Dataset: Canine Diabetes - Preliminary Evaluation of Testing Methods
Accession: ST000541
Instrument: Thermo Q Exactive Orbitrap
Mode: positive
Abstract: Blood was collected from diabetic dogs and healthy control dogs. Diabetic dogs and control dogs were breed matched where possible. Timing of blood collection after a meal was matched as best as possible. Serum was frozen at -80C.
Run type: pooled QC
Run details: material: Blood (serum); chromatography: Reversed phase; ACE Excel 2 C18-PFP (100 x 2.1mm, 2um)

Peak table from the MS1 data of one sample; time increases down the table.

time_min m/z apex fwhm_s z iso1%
1.70 162.0757 1.2e6 4 1 5
1.70 140.0679 7.8e5 10 1 5
1.70 144.0653 2.7e5 41 - -
1.73 153.5464 6.9e5 3 - -
1.74 145.0491 4.9e5 4 - -
1.74 189.1228 9.8e5 3 1 8
1.74 226.1278 1.4e6 3 1 9
1.75 268.9596 4.5e5 5 - -
1.76 83.0603 1.6e6 6 1 6
1.76 294.0137 3.6e5 5 - -
1.76 377.1295 2.4e5 3 - -
1.76 270.9981 1.3e6 5 1 8
1.76 390.9817 5.4e5 3 1 17
1.76 230.0450 2.9e5 3 - -
1.76 281.0734 3.3e5 3 1 9
1.76 208.5219 2.7e5 4 - -
1.77 84.0442 1.2e6 4 1 5
1.77 191.0169 6.5e5 3 - -
1.77 232.0120 5.5e5 5 - -
1.77 208.0632 5.0e5 3 - -
1.77 142.0246 3.8e5 4 - -
1.77 543.0381 3.7e5 3 1 21
1.77 170.0320 1.8e6 4 - -
1.77 298.0772 1.8e6 3 1 13
1.77 252.9871 1.0e6 5 - -
1.77 375.0098 7.5e5 4 - -
1.77 190.0820 4.9e5 4 - -
1.77 504.0522 4.5e5 3 1 18
1.77 356.0364 2.6e5 2 2 37
1.77 382.0293 4.5e5 4 - -
1.77 178.5411 3.9e5 4 - -
1.77 168.0274 3.8e5 4 - -
1.77 131.0468 3.6e5 4 - -
1.78 188.1277 6.2e5 4 1 10
1.78 189.0866 5.1e5 4 - -
1.78 214.0017 4.2e5 5 - -
1.78 100.0231 3.5e5 6 - -
1.79 120.5362 4.0e5 5 - -
1.79 309.9860 2.6e5 5 - -
1.79 143.5390 7.7e5 5 - -
1.79 109.0284 3.3e5 7 - -
1.79 229.9738 5.8e5 5 - -
1.80 111.5310 3.2e5 6 - -
1.80 134.5336 1.5e6 6 - -
1.80 123.0259 3.7e5 6 - -
1.80 226.0790 2.6e5 3 - -
1.80 146.0414 2.6e5 5 - -
1.82 116.0705 1.2e6 5 1 6
1.85 114.0549 8.0e5 5 1 8
1.85 154.0471 6.8e5 6 1 5
1.86 210.0602 1.3e6 4 1 7
1.86 129.0180 1.0e6 4 1 5
1.86 145.5125 9.4e5 3 - -
1.86 157.0205 2.9e5 4 2 11
1.87 147.0285 6.3e5 4 1 6
1.87 175.0232 4.0e5 4 1 6
1.87 215.0155 6.2e5 4 - -
1.87 154.5177 2.8e5 4 - -
1.87 193.0338 2.7e5 4 - -
1.88 147.0760 4.5e5 3 - -
1.92 175.1073 1.5e6 3 1 7
1.92 139.0499 1.3e6 3 1 7
1.92 88.0231 2.2e6 23 - -
1.92 96.0443 2.7e5 7 - -
1.94 117.5185 2.8e5 3 - -
1.95 138.0426 1.2e6 3 - -
1.95 296.0691 6.7e5 4 - -
1.95 160.0306 4.2e5 5 - -
1.95 183.0509 3.8e5 3 - -
1.95 126.5236 4.5e5 3 - -
1.95 199.0457 3.5e5 3 - -
1.95 96.0443 2.5e5 6 - -
1.96 109.0759 9.5e5 3 1 9
1.96 175.0013 9.0e5 5 - -
1.96 273.0835 1.3e6 3 1 9
1.96 188.1276 8.7e5 4 - -
1.96 220.9975 4.3e5 3 - -
1.96 177.0628 3.6e5 4 - -
1.98 152.0703 6.9e5 4 1 9
2.05 117.0545 7.9e5 7 1 6
2.08 188.0913 3.9e5 3 - -
2.08 184.9921 2.5e5 4 - -
2.08 133.0332 2.1e6 3 1 3
2.08 189.0066 2.0e6 4 1 5
2.08 204.9789 1.7e6 4 1 6
2.08 105.0546 1.6e6 3 1 5
2.08 127.0363 1.5e6 3 1 4
2.08 122.0361 1.2e6 4 - -
2.08 110.5282 7.3e5 3 - -
2.08 176.0514 6.9e5 2 2 14
2.08 207.0171 5.9e5 4 1 7
2.08 149.0182 5.3e5 3 - -
2.08 247.0482 4.1e5 3 - -
2.08 293.0535 3.4e5 3 - -
2.08 263.0206 2.6e5 3 - -
2.08 113.0309 1.8e6 4 - -
2.08 124.0280 7.2e5 3 - -
2.08 144.5411 6.1e5 3 - -
2.08 101.5229 3.5e5 3 - -
2.15 142.0855 3.3e5 3 - -
2.16 219.1334 5.2e5 3 - -
2.17 70.0125 8.7e5 23 - -
2.17 169.0329 1.1e6 3 - -
2.17 216.0536 6.1e5 4 - -
2.17 176.0656 3.1e5 4 - -
2.18 133.0990 1.9e6 3 - -
2.18 263.1955 4.3e5 3 1 10
2.18 154.0469 1.6e6 4 - -
2.18 90.0548 7.0e5 5 - -
2.18 263.1594 3.1e5 3 - -
2.19 81.5205 8.8e5 6 - -
2.19 115.0279 3.5e5 7 - -
2.19 127.0386 2.6e5 9 - -
2.19 83.0603 1.1e6 6 - -
2.19 70.0126 8.4e5 1 - -
2.20 168.0626 5.3e5 5 - -
2.21 132.0622 1.0e6 1 - -
2.24 108.5125 9.1e5 3 - -
2.25 120.0202 9.8e5 3 - -
2.25 129.0258 4.6e5 3 - -
2.25 174.9909 4.3e5 4 - -
2.25 117.5178 9.5e5 3 - -
2.25 119.0337 4.3e5 3 - -
2.25 202.9856 3.3e5 3 - -
2.25 198.0070 2.6e5 3 - -
2.25 213.9789 2.5e5 3 - -
2.25 105.0367 3.0e5 5 - -
2.25 141.0153 2.7e5 3 - -
2.27 140.0228 6.3e5 3 - -
2.28 145.0313 3.9e5 3 - -
2.29 113.0309 1.4e6 4 - -
2.29 162.0580 4.1e5 3 1 13
2.29 110.5282 2.2e6 4 - -
2.29 204.9789 8.3e5 4 1 7
2.29 101.5229 7.5e5 4 - -
2.29 124.0279 3.8e5 3 - -
2.29 247.0482 2.5e5 3 - -
2.30 87.0441 1.2e6 5 1 5
2.30 176.0514 7.5e5 2 2 14
2.30 144.5411 1.4e6 3 - -
2.30 207.0170 8.8e5 4 1 6
2.30 105.0546 8.4e5 3 - -
2.30 149.0182 4.2e5 3 - -
2.30 142.0385 3.3e5 2 - -
2.30 122.5379 3.0e5 4 - -
2.30 189.0065 2.1e6 4 1 5
2.31 144.6049 8.6e5 5 - -
2.35 86.0600 3.7e5 9 - -
2.37 83.0216 2.4e5 12 - -
2.40 99.0032 2.5e5 17 - -
2.44 186.1121 3.7e5 3 1 11
2.44 96.1591 8.1e5 2 - -
2.44 219.1335 2.9e5 2 - -
2.45 83.0603 1.1e6 10 - -
2.46 216.0536 8.2e5 6 - -
2.46 176.0656 5.2e5 5 - -
2.46 347.1477 3.6e5 4 - -
2.46 127.0388 2.4e5 212 - -
2.47 137.1182 5.8e5 5 - -
2.47 432.2369 4.0e5 3 1 21
2.47 213.0362 2.8e5 2 - -
2.47 140.0677 1.3e6 6 - -
2.47 263.1956 7.8e5 3 - -
2.47 234.0641 2.9e5 5 - -
2.48 91.1130 1.3e6 5 - -
2.48 75.0311 4.3e5 4 - -
2.49 160.1029 3.6e5 4 - -
2.49 232.0262 3.5e5 6 - -
2.49 70.0126 9.8e5 11 - -
2.50 188.0540 6.8e5 4 - -
2.50 166.0718 1.1e6 5 - -
2.52 139.9630 3.4e5 107 - -
2.52 91.0274 5.3e5 65 - -
2.53 70.0125 9.3e5 60 - -
2.56 173.0781 5.1e5 9 - -
2.60 157.0968 1.7e6 4 1 8
2.60 130.0862 1.3e6 4 1 6
2.60 111.0916 2.7e5 4 - -
2.64 294.1538 3.0e5 5 1 15
2.69 205.0636 1.6e6 5 1 8
2.71 233.1488 2.5e5 5 - -
2.74 183.0415 3.4e5 4 - -
2.75 171.5336 1.2e6 4 2 13
2.75 267.0579 8.5e5 4 1 10
2.75 329.0280 2.8e5 4 - -
2.80 102.0338 8.7e5 46 - -
2.82 169.0603 2.9e5 5 - -
2.82 121.0395 2.7e5 4 - -
2.83 139.0500 1.3e6 4 1 7
2.84 100.0327 3.0e5 63 - -
2.95 294.1538 5.0e5 5 1 15
2.95 129.0656 1.1e6 4 1 6
2.96 116.1069 4.7e5 7 1 7
3.00 188.1277 3.4e5 6 1 9
3.06 128.0191 4.5e5 108 - -
3.06 153.0404 3.6e5 4 - -
3.07 162.0579 8.9e5 5 - -
3.10 156.0652 3.0e5 5 1 8
3.13 199.0456 3.4e5 4 - -
3.14 169.0352 9.4e5 4 1 5
